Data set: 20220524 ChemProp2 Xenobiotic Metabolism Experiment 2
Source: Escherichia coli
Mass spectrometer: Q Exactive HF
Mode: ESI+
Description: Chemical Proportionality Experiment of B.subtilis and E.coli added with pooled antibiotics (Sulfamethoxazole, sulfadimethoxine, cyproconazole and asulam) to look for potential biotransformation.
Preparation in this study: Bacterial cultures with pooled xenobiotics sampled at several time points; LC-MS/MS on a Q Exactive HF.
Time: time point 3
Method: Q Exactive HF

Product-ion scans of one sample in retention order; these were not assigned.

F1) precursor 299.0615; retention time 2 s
299.062 51.0
285.028 100.0
281.053 8.4
268.997 36.3
227.040 15.3
108.941 7.4
102.925 8.3
93.055 9.7
91.058 27.2
73.047 17.1
69.088 7.7

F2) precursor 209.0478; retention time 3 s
209.047 98.4
125.082 100.0
109.031 17.9

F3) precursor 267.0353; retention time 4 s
267.032 8.0
265.021 6.7
252.983 20.7
229.001 22.4
227.023 12.7
225.043 7.5
222.996 13.4
222.970 13.2
91.058 100.0
73.047 57.9
62.991 5.9

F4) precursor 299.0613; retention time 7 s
299.061 48.7
285.028 100.0
283.054 12.4
268.996 40.4
227.039 7.1
210.003 7.5
164.907 6.8
138.842 7.5
91.058 25.9
75.044 7.4
73.047 14.1

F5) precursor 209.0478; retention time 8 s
209.048 82.6
207.033 24.2
125.082 100.0
81.046 22.1

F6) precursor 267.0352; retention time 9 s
267.031 8.1
265.022 8.7
252.984 24.0
229.002 29.9
227.022 12.8
211.029 6.1
198.122 5.2
91.058 100.0
73.047 55.8

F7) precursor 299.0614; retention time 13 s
299.061 37.0
285.027 100.0
283.051 14.1
268.997 46.8
224.806 11.1
91.058 30.3
87.985 6.3
73.048 16.7
72.059 6.9

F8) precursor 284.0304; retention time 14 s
270.001 33.8
269.978 100.0
268.977 12.1
224.802 27.1
91.058 44.5
73.047 16.7

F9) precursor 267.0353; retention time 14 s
267.032 11.1
265.021 9.8
252.983 19.0
250.786 7.5
229.001 25.1
227.023 12.4
225.041 7.4
211.028 7.8
125.154 5.8
91.058 100.0
73.047 66.1
65.881 6.0

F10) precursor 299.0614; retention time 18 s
299.061 36.4
285.028 100.0
283.051 10.4
268.997 29.3
224.803 18.9
91.057 26.1
73.047 14.2
51.029 5.8
50.067 6.1

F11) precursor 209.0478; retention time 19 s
209.048 100.0
167.092 22.0
132.010 18.2
125.082 62.5
91.058 29.2
61.920 20.7

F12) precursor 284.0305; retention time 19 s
269.978 100.0
267.996 14.7
264.894 11.3
224.807 26.8
93.055 13.9
91.058 34.5
74.047 11.5
73.047 15.8
71.883 9.7
51.895 11.7

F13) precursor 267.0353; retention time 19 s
267.034 14.6
265.022 7.9
252.982 20.5
239.925 5.2
229.001 27.6
227.022 9.0
124.858 5.0
91.058 100.0
73.047 44.8

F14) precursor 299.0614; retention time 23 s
299.061 55.4
285.027 100.0
283.051 10.0
268.997 34.5
225.043 7.5
224.808 14.5
224.787 8.0
99.880 7.3
93.054 8.9
91.058 26.0
73.047 14.4
69.041 6.6

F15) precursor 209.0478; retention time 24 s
209.047 85.3
125.082 100.0
113.126 16.0

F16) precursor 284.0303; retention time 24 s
269.999 81.8
269.976 100.0
267.076 12.1
224.817 24.8
224.794 22.2
206.097 12.1
93.054 14.1
91.058 56.2
74.047 14.4
73.047 38.9

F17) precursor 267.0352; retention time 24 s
267.032 11.3
265.020 10.3
252.983 17.9
229.002 31.0
223.175 6.1
91.058 100.0
73.047 54.3
54.906 5.6

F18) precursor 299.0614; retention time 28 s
299.060 57.6
285.029 100.0
283.055 10.5
268.996 42.2
224.813 17.9
224.792 17.0
196.879 8.7
145.920 8.9
113.907 9.2
106.869 8.1
91.058 35.9
73.047 18.5
56.001 10.1

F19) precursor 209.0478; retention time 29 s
209.048 100.0
207.033 49.0
125.082 98.4

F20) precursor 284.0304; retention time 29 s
271.957 13.0
269.999 87.9
269.976 100.0
224.805 40.7
93.054 17.6
91.057 41.9
73.047 28.2

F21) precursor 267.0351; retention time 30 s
267.031 10.8
265.019 6.8
252.983 19.8
247.013 9.7
229.001 21.9
227.022 7.6
224.799 12.8
186.110 5.6
91.058 100.0
73.047 59.0

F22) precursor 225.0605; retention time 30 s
130.566 76.4
124.791 78.3
124.321 76.0
120.720 100.0
84.034 74.4

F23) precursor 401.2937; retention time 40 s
309.152 6.5
224.816 13.2
224.793 5.7
214.009 6.4
183.162 11.1
168.127 5.4
74.097 100.0

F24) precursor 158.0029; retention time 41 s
148.019 3.4
125.003 100.0
116.966 1.1
116.071 1.3
113.060 4.9
106.992 20.7
102.092 2.0
97.008 36.5
95.049 1.1
78.998 8.3
74.061 1.1
72.081 4.6

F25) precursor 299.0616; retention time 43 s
299.061 100.0
283.029 21.9
281.051 5.1
263.091 5.0
234.129 3.6
224.797 7.6
124.864 3.9
108.850 3.4
91.058 4.9

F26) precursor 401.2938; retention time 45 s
219.276 11.8
183.162 10.9
83.010 5.8
74.097 100.0

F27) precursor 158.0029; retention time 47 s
148.019 3.2
130.065 1.5
130.008 1.1
125.003 100.0
113.060 4.7
106.992 22.4
102.091 1.5
97.008 37.2
78.998 8.8
72.081 4.0
63.003 1.0

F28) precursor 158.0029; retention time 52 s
148.018 2.8
130.065 3.4
130.009 1.0
125.003 100.0
116.071 1.0
113.060 4.4
112.076 1.2
106.992 22.3
102.092 1.6
97.008 36.5
78.998 10.2
72.081 4.6

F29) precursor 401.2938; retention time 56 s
222.382 23.2
183.162 13.9
103.518 5.4
91.177 6.3
81.306 6.7
74.097 100.0
67.270 5.0
53.627 5.8
51.337 5.6

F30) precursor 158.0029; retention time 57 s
152.997 1.0
148.018 3.1
130.065 4.3
125.003 100.0
113.060 5.1
106.992 21.4
102.092 1.0
97.008 38.5
95.049 1.3
78.997 10.7
72.081 5.3

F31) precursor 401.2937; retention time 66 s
224.828 8.6
224.805 11.5
183.162 12.0
121.940 5.2
74.097 100.0

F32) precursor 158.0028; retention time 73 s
148.018 3.0
125.003 100.0
120.024 1.1
113.060 4.9
106.992 22.4
102.091 1.0
97.008 39.2
95.049 1.7
78.997 7.2
72.081 5.2

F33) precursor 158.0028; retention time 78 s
148.019 3.0
130.065 1.4
125.003 100.0
116.071 1.2
113.060 4.8
106.992 21.2
102.092 1.7
97.008 35.8
95.050 1.3
78.998 8.9
72.081 5.9

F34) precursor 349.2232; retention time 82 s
259.109 6.4
240.241 5.3
218.962 32.2
218.936 14.0
172.143 4.7
158.857 5.2
74.097 100.0
57.071 7.0

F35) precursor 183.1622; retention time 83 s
177.956 9.3
155.975 20.3
140.983 10.4
132.959 10.9
131.974 16.5
127.122 5.5
117.966 9.9
116.967 7.2
114.949 6.8
113.964 20.1
102.948 7.9
74.097 100.0
72.938 5.3
57.070 9.9

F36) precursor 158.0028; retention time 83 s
148.018 2.2
128.071 1.3
125.003 100.0
116.071 1.6
113.060 4.7
112.076 1.6
106.992 23.5
102.092 1.4
97.008 38.7
95.050 1.6
78.998 9.6
74.061 1.3
72.081 4.6
57.034 1.2

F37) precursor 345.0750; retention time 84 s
345.073 6.2
335.091 82.0
317.081 100.0
317.042 9.6
226.955 6.1
224.823 9.5
224.802 7.5
84.960 11.9
61.039 5.3

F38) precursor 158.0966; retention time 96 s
158.096 67.9
153.956 1.8
148.018 3.0
146.962 4.0
128.951 2.8
125.003 100.0
113.060 5.8
106.992 23.0
97.008 36.0
95.050 1.3
78.998 9.9
72.081 4.2
57.034 1.6
55.935 5.1

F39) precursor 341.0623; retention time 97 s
341.061 100.0
256.044 19.1
235.019 23.8
224.830 33.1
204.997 43.9
196.918 12.8
91.058 19.7
80.948 76.1
75.917 12.6

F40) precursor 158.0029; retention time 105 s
148.018 2.9
125.003 100.0
116.070 1.4
113.116 1.2
113.060 3.9
106.992 23.3
97.008 34.4
87.100 1.1
86.097 2.2
78.998 10.0
72.081 4.0
63.003 1.2

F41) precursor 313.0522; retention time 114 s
303.068 100.0
285.058 70.4
273.076 15.7
267.047 6.0
255.065 60.6
237.053 16.9
224.806 13.1
96.117 4.7
95.938 4.5
84.960 19.3

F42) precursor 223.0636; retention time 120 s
223.063 81.8
209.012 53.1
192.247 52.8
189.053 53.6
150.026 45.7
91.057 100.0
52.005 48.5

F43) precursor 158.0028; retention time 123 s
148.018 4.0
130.065 1.9
130.008 1.0
125.003 100.0
116.071 1.1
113.060 4.3
106.992 23.6
97.008 37.7
95.050 1.1
87.100 1.2
78.998 8.8
72.081 4.3

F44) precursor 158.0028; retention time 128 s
148.019 2.9
130.065 1.7
130.008 1.3
125.003 100.0
120.024 1.5
113.060 4.7
106.992 24.3
97.008 36.5
78.997 9.4
72.081 4.9
70.066 1.5
63.003 1.2

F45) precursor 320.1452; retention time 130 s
315.140 56.5
307.250 5.5
303.343 6.5
297.129 100.0
287.145 55.7
279.120 7.5
269.134 24.9
251.124 10.8
218.276 28.9
218.249 33.9
193.134 31.0
186.218 5.7
69.891 4.9
55.997 5.0

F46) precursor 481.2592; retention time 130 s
481.260 100.0
463.245 19.5
417.244 12.2
307.110 7.6
303.329 9.3
217.965 65.7
154.072 5.2
137.147 4.5
111.146 5.6
72.937 5.0

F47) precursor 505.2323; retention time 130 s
467.258 4.8
421.339 4.6
383.771 5.0
336.123 8.9
331.118 39.8
313.107 100.0
303.122 29.0
295.097 7.1
285.112 35.4
267.102 6.3
224.825 13.5
102.971 8.9
84.960 63.9
58.051 5.1

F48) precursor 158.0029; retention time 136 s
148.018 3.3
127.007 1.0
125.003 100.0
120.024 1.4
113.060 3.0
112.076 1.0
106.992 22.7
97.008 36.8
95.049 1.2
78.998 9.0
72.081 4.1

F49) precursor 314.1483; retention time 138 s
314.145 6.7
296.137 6.3
291.128 19.8
282.122 14.8
279.113 28.3
273.117 4.3
265.097 100.0
265.068 4.0
237.102 53.8
224.820 8.5
224.798 4.6
178.045 4.9
160.034 4.8
134.984 4.0

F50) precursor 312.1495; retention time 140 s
312.149 17.2
289.133 100.0
289.099 6.5
287.117 7.0
286.092 7.2
271.123 11.7
269.108 19.1
268.083 5.4
253.113 7.3
243.127 6.8
224.822 8.0
187.065 4.9
167.081 7.8
160.055 18.3

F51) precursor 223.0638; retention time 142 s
223.062 30.9
219.913 43.6
219.886 100.0
91.058 41.6
55.893 19.7

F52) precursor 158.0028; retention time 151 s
148.019 3.8
130.065 2.6
130.008 1.1
128.071 1.0
125.003 100.0
113.060 3.7
106.992 24.7
97.008 37.3
78.998 8.8
72.081 4.0

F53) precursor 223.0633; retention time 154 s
223.064 23.7
220.995 100.0
191.988 18.5
91.058 17.4
91.042 15.5
70.066 41.7

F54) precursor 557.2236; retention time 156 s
331.113 48.5
321.128 22.2
313.103 100.0
303.118 74.6
285.110 6.1
218.216 57.4
71.020 5.3
59.943 4.6

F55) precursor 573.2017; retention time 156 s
505.124 3.2
347.090 9.7
329.081 32.7
324.104 4.0
319.096 56.8
301.086 100.0
283.075 9.3
224.855 3.6
224.833 5.8
222.949 2.9
107.079 3.1

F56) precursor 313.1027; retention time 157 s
313.103 42.0
303.118 100.0
285.110 8.2
272.865 4.5
224.837 13.4
120.080 14.8

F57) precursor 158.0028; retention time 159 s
148.018 2.6
130.008 1.0
125.003 100.0
113.060 4.5
106.992 22.1
97.008 37.3
95.049 1.2
78.998 9.5
72.081 4.5

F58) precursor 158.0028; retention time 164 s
148.018 4.4
125.003 100.0
120.024 1.2
113.060 4.3
106.992 21.4
97.008 36.2
95.050 1.1
78.998 8.9
72.081 4.8

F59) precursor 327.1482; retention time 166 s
303.345 6.1
279.216 5.0
219.190 37.5
219.164 11.2
96.879 4.8
76.879 5.2
74.097 100.0
57.071 9.4

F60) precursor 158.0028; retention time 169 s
148.019 3.8
125.003 100.0
113.060 3.6
106.992 22.0
97.008 36.0
78.998 7.7
72.081 3.9

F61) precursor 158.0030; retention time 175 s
148.018 3.3
125.003 100.0
120.024 1.3
113.060 3.3
106.992 24.0
97.008 37.2
78.998 8.2
72.081 4.5

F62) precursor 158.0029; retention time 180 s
152.997 1.1
148.019 4.1
130.008 1.3
125.003 100.0
113.060 3.6
106.992 21.0
97.008 33.6
78.997 8.7
72.081 4.3

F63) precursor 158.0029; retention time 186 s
148.018 3.7
125.003 100.0
113.060 4.5
112.076 1.0
106.992 22.8
97.008 35.6
78.998 7.6
72.081 4.3

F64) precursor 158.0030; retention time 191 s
148.018 3.9
127.007 1.1
125.003 100.0
120.023 1.8
113.060 4.6
106.992 22.7
97.008 36.1
78.998 8.1
72.081 4.4

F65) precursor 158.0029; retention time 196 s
148.018 3.7
125.003 100.0
113.060 3.9
106.992 22.9
97.008 35.4
78.998 9.2
72.081 3.5
63.003 1.0

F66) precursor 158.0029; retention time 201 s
148.018 2.8
130.008 1.1
125.003 100.0
120.024 1.2
113.060 4.3
106.992 22.0
97.008 37.1
78.998 9.0
72.081 4.2
69.034 1.1

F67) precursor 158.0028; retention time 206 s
148.018 3.6
125.003 100.0
116.071 1.2
113.060 3.7
106.992 22.1
97.008 34.1
78.998 9.0
72.081 4.0

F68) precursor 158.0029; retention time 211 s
152.998 1.0
148.019 3.3
130.008 1.3
125.003 100.0
120.024 1.4
113.060 3.9
106.992 22.9
97.008 37.9
78.998 9.2
72.081 5.0

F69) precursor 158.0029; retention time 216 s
148.018 4.5
125.003 100.0
120.024 1.5
113.060 4.4
112.075 1.1
106.992 21.8
97.008 36.2
78.997 9.1
72.081 3.9

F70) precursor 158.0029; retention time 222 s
148.019 4.3
130.008 1.4
125.003 100.0
120.024 1.0
113.060 3.8
106.992 22.7
97.008 34.7
78.998 9.6
72.081 4.6

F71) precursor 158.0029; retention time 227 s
148.018 4.5
125.003 100.0
113.060 4.9
106.992 24.3
97.008 37.7
78.998 10.6
72.081 3.7

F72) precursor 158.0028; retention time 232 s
148.019 3.9
125.003 100.0
120.024 1.4
113.060 5.0
106.992 23.2
102.092 1.2
97.008 36.7
78.997 9.7
72.081 5.0

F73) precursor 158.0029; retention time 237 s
148.018 4.4
130.008 1.3
125.003 100.0
120.023 1.0
116.071 1.0
113.060 4.9
106.992 21.7
97.008 38.6
95.049 1.1
78.997 8.8
72.081 4.2

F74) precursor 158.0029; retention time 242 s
148.019 4.1
127.007 1.2
125.003 100.0
120.024 1.3
113.060 5.1
106.992 21.8
102.092 1.4
97.008 36.7
78.998 10.9
72.081 4.4

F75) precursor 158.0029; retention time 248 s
148.018 4.6
125.003 100.0
120.023 1.5
113.060 4.3
106.992 22.0
102.092 1.4
97.008 35.4
78.998 9.4
72.081 5.5

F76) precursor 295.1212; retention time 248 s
295.121 19.8
224.804 2.8
196.245 1.2
141.995 4.3
140.992 4.2
128.016 78.7
127.012 100.0
80.949 1.4
71.044 13.2
71.038 4.6
70.074 1.6
70.041 81.2
69.070 2.8

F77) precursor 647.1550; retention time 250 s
647.154 100.0
523.243 5.3
425.072 21.6
423.077 6.7
374.052 60.4
372.052 28.1
305.014 5.8
304.974 5.6
303.333 12.1
303.007 5.5
206.164 5.3
151.970 16.0
149.972 14.3
141.081 5.5

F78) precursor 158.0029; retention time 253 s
148.018 4.8
130.008 1.2
125.003 100.0
120.024 1.5
113.060 3.9
106.992 22.4
102.092 1.1
97.008 35.1
78.998 9.3
72.081 5.0

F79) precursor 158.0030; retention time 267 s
148.019 4.6
130.008 1.4
125.003 100.0
120.024 1.2
113.060 4.0
106.992 22.4
102.092 5.0
97.008 38.1
78.998 8.8
72.081 5.0
57.070 2.2

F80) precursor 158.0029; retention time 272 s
148.018 4.2
125.003 100.0
120.024 1.7
113.060 4.9
106.992 22.0
102.091 3.5
97.008 37.4
78.998 8.3
72.081 5.6
57.071 1.1

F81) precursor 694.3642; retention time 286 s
427.555 5.1
303.321 8.9
218.294 46.8
74.097 100.0
67.664 3.8
65.731 4.5
57.071 10.3
55.593 4.4

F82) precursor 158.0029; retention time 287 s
148.018 4.5
130.008 1.3
125.003 100.0
120.024 1.3
116.071 1.2
113.060 4.5
106.992 21.2
102.092 2.8
97.008 36.6
78.998 9.1
74.060 1.4
72.081 4.8

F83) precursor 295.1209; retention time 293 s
295.121 10.6
128.016 11.4
127.012 14.9
71.044 14.8
71.038 7.6
70.041 100.0

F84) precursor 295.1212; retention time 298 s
295.122 12.3
219.813 12.7
137.133 1.7
128.016 11.3
127.012 14.5
122.020 1.5
71.044 13.7
71.037 7.2
70.041 100.0

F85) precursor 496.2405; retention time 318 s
496.241 82.8
453.200 21.8
435.188 40.5
303.320 9.7
299.195 4.0
198.975 5.2
185.990 44.1
176.992 3.7
167.980 92.9
161.919 3.5
142.948 24.2
124.938 100.0
117.055 6.0
62.982 3.5

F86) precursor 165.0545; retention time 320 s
165.055 100.0
150.031 15.2
148.087 2.9
135.044 2.2
124.087 1.7
122.037 7.2
109.101 1.8
109.065 1.8
107.061 2.5
107.049 1.7
107.013 1.8
95.050 1.3
83.061 2.8
79.055 2.1

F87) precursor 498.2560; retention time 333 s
498.257 17.9
437.204 100.0
262.163 4.3
224.856 10.6
167.980 42.9
142.948 5.6
124.938 20.3
114.971 4.1
62.982 7.0

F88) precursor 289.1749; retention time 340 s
289.175 72.6
218.807 6.9
218.780 9.0
171.014 2.1
166.097 5.8
151.147 1.7
124.087 4.6
107.090 1.9
104.993 9.4
90.977 2.2
62.982 100.0

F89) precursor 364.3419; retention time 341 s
357.079 2.9
220.276 13.7
136.954 3.0
94.026 3.2
89.061 3.0
74.097 100.0
57.071 10.0
54.959 2.5

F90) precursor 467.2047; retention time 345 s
467.205 100.0
415.297 4.5
355.079 77.7
311.089 55.4
303.329 6.9
242.955 35.2
219.757 9.1
198.965 82.6
125.899 4.3
62.982 30.7
59.943 3.9

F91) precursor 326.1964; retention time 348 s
303.325 2.7
303.180 21.9
285.167 2.5
237.097 35.9
221.102 13.8
220.148 4.8
220.122 5.8
219.085 4.8
194.030 2.3
171.014 100.0
155.019 17.1
153.004 10.5
